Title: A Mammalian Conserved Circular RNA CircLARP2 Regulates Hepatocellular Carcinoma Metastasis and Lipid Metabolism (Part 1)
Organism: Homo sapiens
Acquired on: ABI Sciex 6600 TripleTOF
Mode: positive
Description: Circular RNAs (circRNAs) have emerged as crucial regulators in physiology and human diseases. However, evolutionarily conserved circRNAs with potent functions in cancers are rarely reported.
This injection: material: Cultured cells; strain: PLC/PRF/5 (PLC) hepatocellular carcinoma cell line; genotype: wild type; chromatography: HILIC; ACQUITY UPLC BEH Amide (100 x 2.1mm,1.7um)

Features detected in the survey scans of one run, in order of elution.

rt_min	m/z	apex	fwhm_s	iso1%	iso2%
5.65	282.003	5.3e3	4	-	-
5.65	158.118	5.2e3	6	-	-
5.65	393.033	4.2e3	7	-	-
5.65	180.099	2.7e3	6	-	-
5.66	128.953	2.1e4	4	-	-
5.66	186.994	2.0e4	4	-	-
5.66	315.075	6.9e3	3	-	-
5.66	364.003	6.5e3	3	-	-
5.66	158.114	5.9e3	5	-	-
5.66	340.044	5.3e3	5	-	-
5.66	293.093	4.2e3	2	-	-
5.66	256.011	3.9e3	5	-	-
5.66	468.124	3.3e3	3	-	-
5.66	284.971	2.7e3	3	-	-
5.66	202.969	2.5e3	3	-	-
5.67	125.020	2.0e4	5	4	-
5.67	162.024	5.7e3	5	-	-
5.68	317.078	1.0e4	3	-	-
5.68	327.052	6.8e3	7	-	-
5.68	328.031	3.7e3	3	-	-
5.68	122.030	3.7e3	6	-	-
5.68	498.249	2.7e3	4	-	-
5.69	140.043	6.5e3	6	-	-
5.69	188.177	3.3e3	15	-	-
5.69	552.071	3.2e3	8	-	-
5.69	266.111	2.5e3	12	-	-
5.70	102.090	1.8e4	5	-	-
5.70	232.170	9.6e3	10	-	-
5.70	203.136	9.0e3	4	-	-
5.70	444.101	8.4e3	5	-	-
5.70	247.138	6.7e3	7	-	-
5.70	101.034	5.8e3	3	-	-
5.70	140.994	5.5e3	6	-	-
5.70	468.089	5.4e3	8	-	-
5.70	85.027	4.5e3	6	-	-
5.70	334.189	4.3e3	5	-	-
5.70	528.105	4.1e3	6	22	-
5.70	123.054	3.0e3	20	-	-
5.70	307.071	2.8e3	4	-	-
5.70	165.052	2.6e3	10	-	-
